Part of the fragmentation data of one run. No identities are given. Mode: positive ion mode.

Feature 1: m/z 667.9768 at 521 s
81.0291 / 232; 117.0916 / 1000; 133.0860 / 175; 157.1250 / 238; 175.1314 / 630; 186.1248 / 212; 233.1746 / 409; 313.1955 / 201;
331.2087 / 318; 389.2520 / 526; 447.2920 / 548; 505.3307 / 349; 563.3691 / 295; 621.4194 / 188; 622.0323 / 211; 664.4140 / 233;
664.4703 / 177; 665.4604 / 302

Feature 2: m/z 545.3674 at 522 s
135.0036 / 49; 143.1090 / 34; 147.1157 / 34; 179.1443 / 35; 184.8891 / 34; 337.1012 / 81; 338.1024 / 34; 524.3444 / 31;
542.4166 / 32; 543.4157 / 108; 545.3647 / 1000

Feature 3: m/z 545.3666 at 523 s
233.0722 / 33; 337.1074 / 123; 542.4010 / 31; 542.7001 / 42; 543.3549 / 37; 543.4191 / 60; 545.3679 / 1000

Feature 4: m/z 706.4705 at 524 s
117.0891 / 37; 131.0693 / 66; 133.0860 / 58; 158.9633 / 49; 184.0732 / 162; 226.9534 / 96; 365.1358 / 126; 641.3895 / 32;
647.4054 / 33; 670.4584 / 1000; 670.8846 / 49; 670.9582 / 882; 671.4595 / 276; 671.9643 / 88; 703.4540 / 71; 703.5016 / 91;
703.7896 / 97; 704.1218 / 80; 704.4688 / 64; 704.9408 / 37; 706.4680 / 914

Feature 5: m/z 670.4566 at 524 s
117.0902 / 14; 157.1046 / 6; 175.1330 / 11; 186.1240 / 8; 233.1756 / 7; 313.1995 / 8; 331.2090 / 8; 371.2409 / 6;
389.2507 / 20; 447.2943 / 19; 505.3336 / 19; 563.3732 / 11; 621.4190 / 11; 670.4565 / 1000

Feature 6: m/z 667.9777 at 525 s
99.0809 / 302; 115.0759 / 171; 117.0914 / 980; 157.1040 / 353; 157.1226 / 221; 175.1322 / 602; 186.1253 / 330; 226.9520 / 183;
233.1754 / 280; 255.1580 / 251; 313.1997 / 501; 331.2095 / 263; 389.2493 / 963; 390.2548 / 264; 447.2917 / 1000; 448.2960 / 209;
505.3356 / 738; 563.3768 / 753; 621.4213 / 595; 622.0198 / 159; 622.4260 / 234; 664.4276 / 579; 664.7655 / 243; 665.4751 / 163

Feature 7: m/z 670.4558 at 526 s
117.0910 / 17; 157.1046 / 5; 175.1326 / 9; 186.1243 / 8; 233.1736 / 9; 313.1982 / 9; 331.2071 / 7; 371.2404 / 6;
389.2506 / 15; 447.2915 / 16; 505.3334 / 18; 563.3767 / 14; 621.4150 / 13; 670.4562 / 1000

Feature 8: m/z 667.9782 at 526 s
99.0804 / 209; 115.0758 / 186; 117.0910 / 785; 157.1037 / 305; 157.1208 / 220; 175.1336 / 562; 186.1252 / 324; 233.1767 / 476;
313.1996 / 460; 331.2076 / 384; 371.2428 / 224; 389.2498 / 773; 390.2527 / 184; 447.2912 / 748; 448.2959 / 311; 505.3355 / 794;
506.3417 / 282; 524.5001 / 242; 563.3759 / 724; 564.3768 / 248; 619.4057 / 231; 621.4222 / 500; 622.0269 / 417; 664.4255 / 1000;
664.7642 / 622; 665.0898 / 527; 665.4443 / 354; 666.4207 / 209

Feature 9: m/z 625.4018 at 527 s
393.9690 / 29; 415.9721 / 22; 455.9859 / 28; 475.9914 / 32; 477.9864 / 49; 540.0038 / 126; 541.0079 / 23; 558.0146 / 47;
622.0266 / 1000; 623.0302 / 248

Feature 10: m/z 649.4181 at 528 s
87.0435 / 60; 115.0783 / 65; 117.0910 / 42; 133.0900 / 36; 144.0770 / 34; 157.1227 / 54; 226.9458 / 35; 337.1035 / 1000;
338.1078 / 116; 625.4042 / 56; 625.7380 / 58; 626.0814 / 50; 636.1440 / 34; 646.3903 / 44; 646.4368 / 46; 646.9184 / 57;
647.1619 / 124; 647.4006 / 154; 647.4513 / 81; 647.6631 / 38; 647.8779 / 38; 649.4184 / 514

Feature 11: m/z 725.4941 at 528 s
117.0905 / 95; 175.1344 / 92; 226.9498 / 77; 371.2350 / 66; 389.2474 / 66; 409.2698 / 72; 438.2891 / 57; 447.2840 / 54;
505.3370 / 56; 525.3441 / 53; 593.3210 / 70; 621.3214 / 78; 703.4494 / 161; 703.7927 / 169; 704.1307 / 85; 705.4513 / 72;
705.7036 / 62; 706.2131 / 73; 706.4550 / 69; 721.8943 / 112; 721.9910 / 74; 722.3976 / 58; 722.4643 / 76; 722.8030 / 67;
723.1317 / 126; 723.3963 / 72; 723.4664 / 231; 725.4980 / 1000

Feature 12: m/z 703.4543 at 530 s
89.0589 / 63; 115.0740 / 60; 117.0894 / 73; 131.0694 / 46; 133.0844 / 61; 144.0771 / 75; 158.9628 / 132; 175.1319 / 83;
184.0734 / 166; 226.9496 / 341; 294.9411 / 46; 365.1318 / 94; 429.2911 / 54; 447.2860 / 60; 669.4422 / 85; 669.9468 / 44;
670.4518 / 207; 670.9437 / 53; 671.4537 / 56; 699.4795 / 75; 699.8783 / 94; 699.9778 / 1000; 700.3737 / 120; 700.4805 / 602;
700.9789 / 184; 701.4224 / 150; 701.5051 / 368; 703.4536 / 893

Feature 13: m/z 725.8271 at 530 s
157.0999 / 46; 186.1253 / 44; 313.1973 / 37; 389.2450 / 42; 409.2617 / 44; 447.2881 / 82; 467.3060 / 50; 467.8089 / 58;
496.3246 / 50; 525.3489 / 70; 593.3198 / 45; 621.4073 / 56; 659.4167 / 45; 703.4760 / 65; 703.7885 / 210; 704.1221 / 52;
705.6917 / 55; 706.1915 / 39; 722.3998 / 73; 722.4553 / 48; 722.4988 / 109; 722.7950 / 50; 722.9767 / 41; 723.1320 / 50;
723.4042 / 45; 723.4577 / 100; 723.8069 / 38; 725.8273 / 1000

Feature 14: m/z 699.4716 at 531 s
89.0591 / 12; 117.0919 / 23; 157.1030 / 11; 158.9568 / 12; 175.1334 / 28; 184.0667 / 11; 215.1656 / 12; 226.9501 / 53;
311.2957 / 11; 390.2497 / 12; 447.2889 / 26; 505.3291 / 25; 669.4475 / 10; 674.1013 / 26; 674.4350 / 41; 674.7738 / 22;
679.4509 / 13; 683.4289 / 14; 683.9318 / 11; 696.0868 / 20; 696.4452 / 40; 696.9548 / 11; 697.3557 / 20; 697.4740 / 29;
697.9714 / 14; 699.4751 / 1000

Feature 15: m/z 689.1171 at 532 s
99.0801 / 70; 117.0910 / 149; 144.0792 / 50; 175.1312 / 157; 177.0842 / 64; 226.9492 / 48; 233.1741 / 92; 389.2494 / 66;
447.2871 / 95; 505.3272 / 48; 563.3797 / 69; 655.3412 / 66; 667.4219 / 48; 672.6671 / 108; 672.9257 / 49; 679.4559 / 65;
685.3978 / 49; 685.4783 / 54; 685.9544 / 72; 686.0937 / 66; 686.4453 / 164; 686.7609 / 73; 686.9448 / 121; 687.0909 / 51;
687.1841 / 46; 687.4496 / 167; 687.4999 / 156; 689.1146 / 1000

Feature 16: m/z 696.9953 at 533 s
89.0596 / 328; 117.0903 / 717; 157.1004 / 419; 175.1326 / 618; 226.9481 / 457; 233.1763 / 427; 255.1570 / 362; 313.1923 / 434;
389.2522 / 903; 447.2863 / 375; 505.3319 / 558; 563.3685 / 558; 621.4161 / 318; 674.1099 / 821; 674.4367 / 534; 674.7686 / 581;
679.4498 / 556; 683.4453 / 271; 684.1837 / 454; 693.4521 / 757; 693.7744 / 486; 693.9564 / 266; 694.4501 / 881; 694.6903 / 675;
694.9422 / 1000; 695.1847 / 469; 695.4359 / 705

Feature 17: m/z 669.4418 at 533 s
89.0591 / 62; 133.0851 / 67; 158.9640 / 44; 226.9499 / 74; 437.2273 / 47; 447.2947 / 53; 513.3094 / 44; 622.0264 / 168;
623.3826 / 67; 633.3249 / 60; 633.4103 / 51; 633.8392 / 91; 645.0859 / 60; 645.4230 / 56; 650.6569 / 63; 650.9163 / 68;
655.3869 / 45; 666.0745 / 105; 666.4164 / 83; 666.5070 / 55; 666.7392 / 141; 666.9357 / 60; 667.0721 / 132; 667.2000 / 50;
667.4434 / 185; 667.5135 / 58; 667.9053 / 56; 669.4454 / 1000

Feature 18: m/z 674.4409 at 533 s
99.0811 / 51; 117.0900 / 116; 158.9647 / 53; 166.0925 / 47; 175.1368 / 58; 210.1127 / 40; 226.9519 / 80; 337.1047 / 146;
365.1352 / 238; 447.2771 / 41; 484.2907 / 58; 652.4221 / 64; 652.7426 / 51; 661.6632 / 48; 670.4552 / 59; 670.9510 / 458;
671.4605 / 303; 671.7452 / 76; 671.9482 / 141; 672.0898 / 48; 672.4267 / 278; 672.6765 / 320; 672.9209 / 238; 674.4360 / 1000

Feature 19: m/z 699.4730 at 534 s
117.0907 / 18; 157.1028 / 9; 157.1199 / 6; 175.1329 / 14; 186.1248 / 14; 226.9495 / 11; 233.1737 / 6; 313.1998 / 8;
331.2060 / 7; 371.2372 / 7; 389.2502 / 16; 447.2893 / 16; 505.3299 / 18; 563.3765 / 13; 621.4103 / 10; 674.1019 / 9;
674.4361 / 7; 679.4608 / 8; 696.4452 / 8; 697.3576 / 8; 697.4446 / 9; 697.9550 / 7; 699.4737 / 1000

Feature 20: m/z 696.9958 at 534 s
99.0808 / 247; 117.0901 / 1000; 157.1021 / 396; 157.1227 / 240; 175.1319 / 682; 186.1223 / 366; 226.9517 / 232; 233.1749 / 252;
313.1933 / 266; 331.2057 / 234; 371.2365 / 295; 389.2485 / 667; 447.2904 / 652; 448.2947 / 216; 505.3289 / 619; 506.3368 / 202;
563.3740 / 440; 621.4119 / 287; 661.4207 / 299; 674.1080 / 303; 674.4473 / 327; 674.7783 / 391; 679.4538 / 606; 693.4437 / 249;
694.4431 / 306; 694.6885 / 293; 694.9358 / 259; 695.4343 / 466

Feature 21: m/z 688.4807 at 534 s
81.0688 / 36; 99.0782 / 62; 117.0912 / 177; 144.0746 / 46; 157.1088 / 44; 175.1328 / 171; 186.1238 / 71; 233.1722 / 66;
255.1553 / 66; 313.1944 / 59; 331.2097 / 72; 371.2366 / 60; 389.2459 / 166; 447.2875 / 164; 505.3297 / 192; 506.3365 / 58;
561.3522 / 38; 563.3732 / 164; 564.3753 / 38; 621.4108 / 98; 655.3505 / 45; 672.6772 / 67; 672.9275 / 70; 679.4514 / 85;
680.4645 / 52; 685.4482 / 69; 686.4488 / 1000; 686.9489 / 822

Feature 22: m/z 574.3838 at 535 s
95.0853 / 23; 105.0699 / 23; 123.1202 / 22; 133.0871 / 26; 149.1326 / 20; 157.1191 / 22; 158.9641 / 18; 159.1176 / 23;
161.1328 / 19; 184.8899 / 21; 226.9512 / 20; 233.1941 / 21; 261.1102 / 47; 279.2312 / 32; 337.1019 / 36; 338.1095 / 24;
555.4370 / 25; 557.4439 / 23; 558.4561 / 22; 571.3806 / 23; 571.4251 / 33; 572.0355 / 25; 572.3765 / 45; 574.3864 / 1000

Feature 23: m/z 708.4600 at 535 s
117.0901 / 60; 144.0778 / 31; 166.0880 / 37; 175.1322 / 53; 177.1102 / 40; 184.0703 / 104; 226.9484 / 32; 365.1348 / 140;
371.2372 / 30; 641.4024 / 41; 660.1136 / 40; 660.4285 / 32; 672.6683 / 38; 677.8528 / 30; 680.4205 / 30; 683.4323 / 35;
683.7683 / 30; 684.1056 / 50; 688.7767 / 73; 689.1064 / 58; 705.4435 / 157; 705.9652 / 86; 706.1264 / 49; 706.4677 / 294;
706.8073 / 69; 708.4594 / 1000

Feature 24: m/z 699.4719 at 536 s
117.0902 / 19; 157.1026 / 7; 175.1323 / 15; 186.1239 / 8; 226.9521 / 5; 233.1747 / 9; 313.1951 / 7; 331.2057 / 9;
389.2497 / 18; 447.2887 / 18; 505.3285 / 15; 506.3334 / 5; 563.3708 / 11; 621.4160 / 13; 664.4374 / 8; 674.4391 / 6;
679.4550 / 10; 699.4734 / 1000

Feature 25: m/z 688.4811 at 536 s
115.0767 / 46; 117.0905 / 281; 157.1205 / 100; 175.1340 / 209; 186.1218 / 46; 233.1733 / 128; 255.1557 / 61; 313.1956 / 96;
331.2061 / 92; 371.2394 / 69; 389.2498 / 206; 390.2512 / 60; 447.2905 / 253; 448.2948 / 88; 505.3290 / 190; 506.3344 / 88;
563.3753 / 198; 564.3752 / 69; 621.4138 / 187; 622.4212 / 71; 655.3496 / 72; 672.4310 / 52; 672.6761 / 50; 679.4567 / 125;
680.4583 / 51; 685.4409 / 86; 686.4466 / 1000; 686.9489 / 745

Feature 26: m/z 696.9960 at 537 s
81.0297 / 135; 115.0753 / 166; 117.0906 / 791; 157.1028 / 303; 157.1193 / 242; 175.1314 / 515; 186.1233 / 432; 233.1737 / 190;
291.2159 / 130; 313.1970 / 336; 331.2078 / 283; 371.2393 / 136; 389.2493 / 737; 390.2514 / 139; 447.2902 / 1000; 448.2917 / 195;
505.3297 / 665; 506.3358 / 229; 563.3735 / 475; 564.3688 / 215; 621.4133 / 456; 622.4210 / 145; 664.4322 / 233; 664.9337 / 169;
679.4526 / 408; 680.4572 / 152; 693.7827 / 159; 694.4405 / 135

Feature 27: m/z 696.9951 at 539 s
99.0785 / 193; 115.0760 / 314; 117.0898 / 492; 157.1023 / 298; 157.1212 / 244; 175.1318 / 588; 186.1245 / 360; 215.1456 / 229;
233.1737 / 393; 313.1984 / 417; 331.2087 / 387; 389.2490 / 887; 390.2503 / 245; 445.2730 / 192; 447.2863 / 1000; 448.2915 / 253;
505.3315 / 874; 563.3696 / 588; 564.3732 / 224; 621.4113 / 532; 622.4141 / 195; 679.4524 / 533; 680.4525 / 211; 693.4464 / 527;
693.7819 / 448; 694.1187 / 382; 694.4515 / 347

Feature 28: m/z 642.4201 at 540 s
117.0889 / 55; 133.0863 / 65; 184.8923 / 62; 333.1855 / 64; 563.3752 / 60; 611.3189 / 55; 628.4013 / 93; 639.4067 / 886;
639.5372 / 68; 639.6577 / 541; 639.7435 / 613; 639.9080 / 463; 640.0781 / 335; 640.1547 / 248; 640.4177 / 385; 640.7457 / 58;
642.4212 / 1000

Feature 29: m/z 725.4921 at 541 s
117.0906 / 71; 157.1034 / 42; 175.1316 / 40; 252.8750 / 44; 380.2428 / 44; 389.2518 / 36; 409.2631 / 45; 409.7664 / 49;
438.2867 / 57; 447.2854 / 56; 467.3056 / 74; 525.3506 / 42; 525.8467 / 35; 563.3710 / 70; 621.4019 / 53; 708.1205 / 46;
721.8944 / 57; 722.1209 / 76; 722.4566 / 197; 722.6611 / 35; 722.8004 / 710; 722.9879 / 36; 723.1309 / 674; 723.4655 / 619;
723.7062 / 44; 723.8049 / 274; 723.9557 / 59; 725.4887 / 1000

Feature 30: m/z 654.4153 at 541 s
101.0603 / 38; 133.0843 / 64; 157.1197 / 59; 184.8871 / 39; 226.9469 / 96; 337.1020 / 1000; 338.1060 / 373; 339.1096 / 56;
619.4185 / 36; 620.4082 / 54; 620.9054 / 61; 630.0687 / 78; 630.4105 / 66; 630.7504 / 42; 631.0864 / 38; 639.9061 / 87;
651.4102 / 66; 651.7363 / 69; 652.4184 / 88; 652.5121 / 38; 654.4168 / 745

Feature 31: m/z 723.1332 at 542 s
117.0897 / 82; 175.1306 / 54; 226.9480 / 64; 331.2107 / 64; 389.2500 / 88; 409.2648 / 91; 438.2819 / 90; 447.2906 / 128;
467.3092 / 73; 496.3235 / 55; 506.3377 / 59; 525.3433 / 86; 621.3280 / 58; 621.4166 / 57; 679.4495 / 100; 708.9469 / 62;
709.1985 / 70; 709.4562 / 88; 719.4766 / 57; 719.9533 / 147; 720.1992 / 163; 720.4593 / 169; 720.7177 / 121; 720.9546 / 83;
721.3852 / 264; 721.4621 / 75; 721.5012 / 75; 723.1334 / 1000

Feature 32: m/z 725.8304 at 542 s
117.0872 / 31; 175.1313 / 32; 186.1201 / 30; 233.1730 / 33; 320.8589 / 38; 389.2488 / 56; 409.2625 / 31; 447.2879 / 56;
467.3060 / 33; 467.8078 / 41; 496.8364 / 30; 505.3299 / 29; 554.3685 / 26; 563.3676 / 48; 621.4155 / 44; 679.4521 / 47;
708.1310 / 50; 708.4545 / 53; 709.2065 / 35; 709.4452 / 27; 722.1205 / 33; 722.4489 / 80; 722.7999 / 442; 723.1356 / 502;
723.4685 / 388; 723.8027 / 152; 724.1351 / 97; 725.8268 / 1000

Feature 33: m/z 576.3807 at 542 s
85.1052 / 54; 109.0995 / 56; 135.1151 / 90; 144.0740 / 46; 145.1019 / 50; 175.1485 / 52; 184.8865 / 44; 261.1103 / 47;
279.2255 / 48; 291.2343 / 50; 337.1002 / 134; 346.7847 / 66; 365.1323 / 55; 473.2702 / 41; 541.4562 / 47; 557.4559 / 93;
558.4545 / 84; 573.1666 / 60; 573.3287 / 49; 573.3826 / 97; 573.8370 / 46; 574.3868 / 90; 576.3817 / 1000

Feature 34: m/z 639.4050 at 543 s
133.0846 / 39; 157.1239 / 46; 158.9650 / 67; 226.9478 / 79; 283.2585 / 38; 359.2160 / 48; 489.2989 / 44; 615.3970 / 71;
615.7397 / 50; 616.0695 / 42; 636.4083 / 139; 636.6052 / 55; 636.9306 / 221; 637.0615 / 40; 637.1765 / 141; 637.4252 / 200;
637.5272 / 39; 637.6682 / 39; 639.4081 / 1000

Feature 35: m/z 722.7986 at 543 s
117.0901 / 219; 157.1209 / 90; 175.1313 / 142; 226.9478 / 136; 233.1725 / 110; 351.2196 / 84; 380.2415 / 112; 389.2495 / 156;
409.2671 / 186; 438.2831 / 214; 467.3034 / 84; 467.8094 / 90; 496.3301 / 158; 505.3330 / 161; 525.3435 / 146; 554.3621 / 94;
563.3710 / 129; 621.4116 / 124; 679.4622 / 128; 708.9362 / 98; 709.1951 / 89; 719.4744 / 88; 719.9584 / 84; 720.2036 / 173;
720.4515 / 239; 720.7033 / 131; 720.9607 / 114; 722.7991 / 1000

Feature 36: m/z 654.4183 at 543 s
90.9753 / 29; 101.0581 / 32; 157.1203 / 35; 158.9648 / 46; 161.1318 / 28; 177.1109 / 25; 184.0698 / 24; 215.1593 / 29;
226.9496 / 66; 337.1020 / 1000; 338.1085 / 243; 617.3876 / 24; 630.0707 / 41; 630.4081 / 36; 650.9142 / 41; 651.1700 / 25;
651.4140 / 54; 652.4193 / 82; 654.4180 / 395

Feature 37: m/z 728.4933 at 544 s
99.0792 / 17; 117.0917 / 28; 175.1323 / 22; 320.8655 / 19; 447.2881 / 23; 563.3699 / 17; 679.4507 / 16; 708.1241 / 38;
708.4606 / 59; 708.7916 / 18; 709.1932 / 22; 724.4568 / 21; 724.9621 / 93; 725.4921 / 679; 725.7366 / 26; 725.8251 / 799;
725.9698 / 33; 726.1599 / 518; 726.4187 / 18; 726.4926 / 275; 726.8241 / 105; 726.9565 / 16; 728.4932 / 1000

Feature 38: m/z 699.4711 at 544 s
97.0652 / 17; 115.0738 / 32; 117.0905 / 29; 133.0828 / 29; 158.9652 / 44; 177.1097 / 18; 186.1205 / 20; 226.9496 / 155;
294.9348 / 22; 387.2327 / 23; 389.2489 / 26; 505.3148 / 20; 563.3656 / 24; 662.4397 / 20; 678.7761 / 40; 679.1103 / 28;
679.4544 / 34; 679.7749 / 31; 687.1926 / 17; 687.4380 / 21; 695.9497 / 20; 696.4463 / 21; 696.9538 / 29; 697.3546 / 59;
697.4537 / 32; 697.8624 / 20; 697.9433 / 112; 699.4688 / 1000

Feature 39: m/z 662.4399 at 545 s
101.0577 / 74; 117.0900 / 74; 252.8714 / 219; 320.8559 / 105; 346.7900 / 74; 388.8440 / 61; 414.7700 / 57; 622.0251 / 90;
633.3381 / 74; 637.3989 / 65; 639.4019 / 171; 639.7406 / 143; 640.4144 / 106; 643.1567 / 58; 658.9315 / 246; 659.4248 / 214;
659.4995 / 123; 659.7652 / 105; 660.4184 / 140; 660.5656 / 63; 660.7944 / 64; 662.4345 / 1000

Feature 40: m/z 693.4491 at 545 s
115.0755 / 46; 117.0914 / 76; 131.0695 / 41; 158.9661 / 81; 175.1324 / 65; 184.0705 / 53; 216.9197 / 72; 226.9495 / 97;
355.2596 / 115; 621.4083 / 72; 658.9184 / 63; 675.9185 / 75; 676.1702 / 86; 676.4244 / 61; 676.6766 / 69; 680.1819 / 48;
690.4512 / 74; 690.6114 / 57; 690.7568 / 84; 690.9391 / 58; 691.0947 / 90; 691.4374 / 50; 691.5119 / 102; 691.6166 / 69;
691.7567 / 73; 693.4474 / 1000

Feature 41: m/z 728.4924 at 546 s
99.0791 / 7; 115.0744 / 7; 117.0898 / 18; 157.1019 / 11; 175.1308 / 13; 186.1199 / 9; 233.1700 / 11; 331.2074 / 11;
371.2328 / 8; 389.2485 / 15; 447.2873 / 14; 448.2954 / 8; 505.3290 / 16; 563.3702 / 11; 621.4095 / 8; 679.4587 / 9;
708.1273 / 9; 708.4615 / 8; 708.7988 / 8; 724.9611 / 29; 725.3942 / 9; 725.4913 / 231; 725.8254 / 265; 725.9466 / 8;
726.1603 / 190; 726.4962 / 91; 726.8258 / 30; 728.4915 / 1000

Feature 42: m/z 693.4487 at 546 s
99.0799 / 45; 117.0896 / 40; 131.0662 / 33; 216.9242 / 50; 226.9489 / 73; 355.2619 / 173; 356.2656 / 83; 447.2941 / 60;
506.3055 / 37; 655.8511 / 64; 658.4153 / 43; 658.9285 / 44; 665.4353 / 34; 675.9331 / 56; 676.1782 / 131; 676.4296 / 105;
689.9544 / 61; 690.4386 / 120; 690.6318 / 66; 690.7529 / 71; 691.1976 / 40; 691.4576 / 70; 691.5057 / 80; 691.6181 / 45;
691.8521 / 34; 693.4483 / 1000

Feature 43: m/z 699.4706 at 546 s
85.1001 / 33; 115.0747 / 32; 117.0921 / 31; 133.0837 / 29; 158.9629 / 63; 166.0888 / 30; 177.1133 / 50; 210.1171 / 57;
226.9492 / 289; 389.2426 / 52; 505.3279 / 30; 563.3752 / 42; 621.4041 / 31; 627.3542 / 35; 630.3948 / 31; 669.4280 / 29;
678.7681 / 133; 679.1056 / 133; 679.4423 / 97; 686.9305 / 35; 687.1826 / 40; 696.4656 / 31; 697.3520 / 86; 697.4529 / 118;
697.5162 / 38; 697.9521 / 172; 699.4694 / 1000

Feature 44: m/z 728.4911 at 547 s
117.0899 / 19; 157.1007 / 6; 175.1314 / 10; 186.1219 / 11; 233.1743 / 7; 313.1953 / 7; 371.2367 / 5; 389.2466 / 12;
447.2882 / 17; 505.3269 / 16; 563.3703 / 15; 621.4125 / 10; 679.4506 / 11; 724.9626 / 14; 725.4086 / 6; 725.4906 / 99;
725.8251 / 146; 725.9631 / 6; 726.1597 / 87; 726.4944 / 46; 726.8300 / 21; 728.4914 / 1000

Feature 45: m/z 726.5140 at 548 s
115.0742 / 196; 117.0893 / 743; 157.1012 / 328; 157.1235 / 200; 175.1316 / 636; 186.1230 / 464; 233.1728 / 417; 313.1966 / 314;
331.2100 / 318; 371.2329 / 236; 389.2465 / 776; 409.2646 / 233; 438.2851 / 199; 447.2894 / 1000; 448.2961 / 196; 467.3074 / 214;
505.3286 / 784; 563.3706 / 597; 564.3730 / 221; 621.4118 / 521; 622.4160 / 282; 679.4498 / 757; 680.4598 / 274; 723.1295 / 410;
723.4623 / 407; 724.4611 / 868; 724.7823 / 206; 724.9628 / 699

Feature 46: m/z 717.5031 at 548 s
99.0812 / 211; 115.0749 / 208; 117.0902 / 1000; 157.1028 / 276; 157.1208 / 344; 175.1317 / 573; 186.1227 / 337; 226.9499 / 237;
233.1748 / 342; 313.1977 / 340; 331.2059 / 380; 371.2371 / 187; 389.2474 / 885; 409.2642 / 305; 429.2740 / 178; 438.2835 / 258;
447.2890 / 740; 448.2899 / 191; 467.3029 / 202; 505.3278 / 732; 563.3704 / 619; 621.4107 / 426; 622.4128 / 214; 679.4534 / 518;
680.4523 / 209; 693.4518 / 254; 693.7771 / 388; 694.1142 / 280

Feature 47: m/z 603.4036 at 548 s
129.9840 / 20; 157.1196 / 34; 226.9498 / 19; 365.1297 / 17; 567.8163 / 18; 581.0430 / 33; 581.3614 / 19; 584.3705 / 24;
600.3988 / 33; 600.4649 / 28; 600.7252 / 80; 601.0541 / 39; 601.3922 / 91; 601.4710 / 19; 601.7285 / 35; 603.4044 / 1000

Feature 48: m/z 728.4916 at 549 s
117.0901 / 18; 157.1032 / 8; 175.1310 / 11; 186.1222 / 9; 233.1726 / 6; 313.1963 / 5; 331.2055 / 8; 389.2475 / 17;
447.2880 / 19; 505.3305 / 19; 506.3319 / 6; 563.3707 / 16; 621.4094 / 12; 679.4536 / 11; 725.4905 / 84; 725.8256 / 84;
726.1603 / 63; 726.4947 / 33; 726.8288 / 15; 728.4915 / 1000

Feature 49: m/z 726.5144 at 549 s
115.0742 / 187; 117.0902 / 664; 157.1026 / 333; 157.1222 / 147; 175.1314 / 712; 186.1221 / 312; 215.1419 / 160; 233.1723 / 227;
291.2115 / 146; 313.1951 / 381; 331.2037 / 383; 371.2349 / 182; 389.2485 / 820; 390.2528 / 140; 447.2887 / 1000; 448.2905 / 245;
467.3060 / 172; 505.3288 / 785; 506.3360 / 196; 563.3713 / 554; 564.3710 / 174; 621.4143 / 692; 622.4155 / 215; 679.4546 / 407;
680.4603 / 227; 723.4699 / 153; 724.4608 / 604; 724.9658 / 403

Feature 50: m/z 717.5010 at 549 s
99.0802 / 164; 115.0744 / 319; 117.0897 / 832; 157.1027 / 326; 157.1205 / 183; 175.1315 / 558; 186.1231 / 292; 233.1722 / 211;
313.1938 / 333; 331.2072 / 239; 371.2363 / 234; 389.2489 / 703; 390.2517 / 161; 438.2836 / 140; 447.2888 / 1000; 448.2909 / 251;
496.3291 / 187; 505.3284 / 577; 506.3310 / 198; 563.3706 / 618; 564.3735 / 207; 621.4080 / 534; 622.4153 / 248; 679.4527 / 420;
680.4587 / 230; 693.7805 / 257; 694.1163 / 135; 714.4709 / 196

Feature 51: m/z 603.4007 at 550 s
128.9498 / 36; 129.9892 / 39; 184.8931 / 37; 265.9633 / 45; 365.1441 / 44; 437.2203 / 39; 505.3278 / 30; 573.8689 / 31;
580.6955 / 39; 581.0405 / 53; 581.3679 / 35; 600.4657 / 32; 600.7175 / 55; 601.0498 / 47; 601.3915 / 74; 601.4546 / 56;
603.4022 / 1000

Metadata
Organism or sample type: Homo sapiens
Mass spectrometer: impact
Sample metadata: method: C18 reverse phase, positive ESI, Bruker Maxis Impact; extract: methanol-water (1:1); clinical group: healthy; material: feces
Dataset: SEED Grants - - Fecal
